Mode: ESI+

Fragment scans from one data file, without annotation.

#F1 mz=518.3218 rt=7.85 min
Very strong at m/z 518.322.

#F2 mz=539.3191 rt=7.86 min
Very strong at m/z 539.319.

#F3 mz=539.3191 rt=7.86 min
Very strong at m/z 539.319.
Weak at m/z 268.338,149.012,59.925,59.922.

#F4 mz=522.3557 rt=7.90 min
Very strong at m/z 522.356.

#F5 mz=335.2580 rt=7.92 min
Very strong at m/z 335.258.

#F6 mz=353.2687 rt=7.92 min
Very strong at m/z 353.269.

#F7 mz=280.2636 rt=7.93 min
Very strong at m/z 280.264.

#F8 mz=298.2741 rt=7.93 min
Very strong at m/z 298.274.

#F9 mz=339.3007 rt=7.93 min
Very strong at m/z 339.301.

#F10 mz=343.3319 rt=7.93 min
Very strong at m/z 343.332.

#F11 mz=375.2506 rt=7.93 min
Very strong at m/z 375.251.

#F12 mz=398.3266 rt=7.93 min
Very strong at m/z 398.327.

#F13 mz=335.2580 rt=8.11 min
Very strong at m/z 335.258.

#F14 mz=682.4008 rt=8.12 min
Very strong at m/z 682.401.

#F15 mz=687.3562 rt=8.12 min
Very strong at m/z 687.356.

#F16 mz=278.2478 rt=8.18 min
Very strong at m/z 278.248.

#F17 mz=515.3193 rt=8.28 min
Very strong at m/z 515.319.

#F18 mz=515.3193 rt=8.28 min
Very strong at m/z 515.319.
Medium at m/z 57.258.
Weak at m/z 239.575,228.619,133.453,96.835,94.451,91.768,74.101,57.255.

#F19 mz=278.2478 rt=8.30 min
Very strong at m/z 278.248.

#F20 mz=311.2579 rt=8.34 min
Very strong at m/z 311.258.

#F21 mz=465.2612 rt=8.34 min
Very strong at m/z 465.261,461.266.
Strong at m/z 462.269.

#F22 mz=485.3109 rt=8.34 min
Very strong at m/z 485.311.

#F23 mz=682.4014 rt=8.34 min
Very strong at m/z 682.402.

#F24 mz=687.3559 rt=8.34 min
Very strong at m/z 687.355.

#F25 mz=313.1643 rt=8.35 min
Very strong at m/z 313.164.

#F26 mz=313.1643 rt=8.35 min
Very strong at m/z 85.065,57.071.
Strong at m/z 313.164.
Weak at m/z 81.034.

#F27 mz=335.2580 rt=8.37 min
Very strong at m/z 335.258.

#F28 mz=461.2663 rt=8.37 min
Very strong at m/z 461.266.

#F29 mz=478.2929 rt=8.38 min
Very strong at m/z 478.293.

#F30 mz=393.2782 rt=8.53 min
Very strong at m/z 393.278.

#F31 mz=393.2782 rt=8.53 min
Very strong at m/z 159.117,157.101,145.101,119.086,107.086,105.070.
Strong at m/z 340.027,133.101,81.071,64.002.

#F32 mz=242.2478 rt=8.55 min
Very strong at m/z 242.248.

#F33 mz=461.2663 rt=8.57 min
Very strong at m/z 461.266.

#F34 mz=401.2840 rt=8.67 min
Very strong at m/z 401.284.

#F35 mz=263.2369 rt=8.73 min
Very strong at m/z 263.237.

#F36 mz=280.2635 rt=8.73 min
Very strong at m/z 280.264.

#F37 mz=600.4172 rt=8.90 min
Very strong at m/z 600.417.
Strong at m/z 599.410.

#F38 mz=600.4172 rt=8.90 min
Very strong at m/z 352.240,221.154,157.102,145.101.
Strong at m/z 203.142,165.091,163.111,135.080,93.070,83.887.

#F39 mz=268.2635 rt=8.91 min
Very strong at m/z 268.263.

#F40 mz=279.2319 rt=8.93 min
Very strong at m/z 279.232.

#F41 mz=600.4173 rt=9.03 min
Very strong at m/z 600.417.
Medium at m/z 599.409.

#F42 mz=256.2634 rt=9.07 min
Very strong at m/z 256.263.

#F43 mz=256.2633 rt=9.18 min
Very strong at m/z 256.264.

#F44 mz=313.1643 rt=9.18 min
Very strong at m/z 313.165.

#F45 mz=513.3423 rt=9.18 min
Very strong at m/z 513.343.

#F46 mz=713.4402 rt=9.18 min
Very strong at m/z 710.433.
Strong at m/z 711.436.

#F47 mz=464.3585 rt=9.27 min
Very strong at m/z 464.359.

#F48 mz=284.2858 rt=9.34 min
Very strong at m/z 282.280.

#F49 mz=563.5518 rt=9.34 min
Very strong at m/z 563.552.

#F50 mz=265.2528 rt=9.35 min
Very strong at m/z 265.253.

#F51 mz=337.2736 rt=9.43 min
Very strong at m/z 337.274.

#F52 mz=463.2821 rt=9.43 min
Very strong at m/z 463.282.

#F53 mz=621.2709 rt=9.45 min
Very strong at m/z 621.271.

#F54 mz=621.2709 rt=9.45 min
Very strong at m/z 621.270.
Medium at m/z 561.248,533.257,419.220,370.380,295.991,183.914.

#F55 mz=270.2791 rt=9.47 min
Very strong at m/z 270.279.

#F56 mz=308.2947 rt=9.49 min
Very strong at m/z 308.295.

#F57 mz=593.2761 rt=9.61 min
Very strong at m/z 593.276.
Weak at m/z 592.268.

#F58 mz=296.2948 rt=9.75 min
Very strong at m/z 296.295.

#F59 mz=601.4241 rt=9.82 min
Very strong at m/z 601.424.
Medium at m/z 599.409.

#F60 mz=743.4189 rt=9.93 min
Very strong at m/z 743.419.

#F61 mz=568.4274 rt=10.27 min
Very strong at m/z 568.427.
Strong at m/z 567.420.

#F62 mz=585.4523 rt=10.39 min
Very strong at m/z 585.452.

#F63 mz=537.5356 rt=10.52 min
Very strong at m/z 537.535.

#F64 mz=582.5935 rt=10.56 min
Very strong at m/z 582.593.

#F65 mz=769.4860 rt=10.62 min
Very strong at m/z 769.486.

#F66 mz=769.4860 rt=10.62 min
Very strong at m/z 769.482.
Strong at m/z 509.290,416.240,102.851.

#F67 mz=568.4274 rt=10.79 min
Very strong at m/z 568.427.
Medium at m/z 567.420.

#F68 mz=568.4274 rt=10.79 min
Very strong at m/z 568.426,476.365,338.260,145.101,119.086.
Strong at m/z 185.132,157.101,133.101,131.085,105.070.

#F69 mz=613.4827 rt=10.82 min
Very strong at m/z 613.483.

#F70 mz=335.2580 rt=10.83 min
Very strong at m/z 335.258.

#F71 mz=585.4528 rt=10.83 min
Very strong at m/z 585.452.

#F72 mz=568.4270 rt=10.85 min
Very strong at m/z 568.427.

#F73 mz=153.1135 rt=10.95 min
Very strong at m/z 153.114.
Strong at m/z 152.118.

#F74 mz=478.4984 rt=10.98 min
Very strong at m/z 478.498.

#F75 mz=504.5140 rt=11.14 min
Very strong at m/z 504.514.

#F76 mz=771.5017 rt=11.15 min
Very strong at m/z 771.502.

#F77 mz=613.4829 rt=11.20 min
Very strong at m/z 613.483.

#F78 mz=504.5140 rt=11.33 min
Very strong at m/z 504.514.

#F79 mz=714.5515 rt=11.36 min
Very strong at m/z 714.551.

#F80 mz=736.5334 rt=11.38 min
Very strong at m/z 736.534.

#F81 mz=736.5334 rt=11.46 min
Very strong at m/z 736.533.

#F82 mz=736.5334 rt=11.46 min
Very strong at m/z 736.534.
Medium at m/z 364.239,103.869,57.029.

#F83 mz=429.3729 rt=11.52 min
Very strong at m/z 429.373.
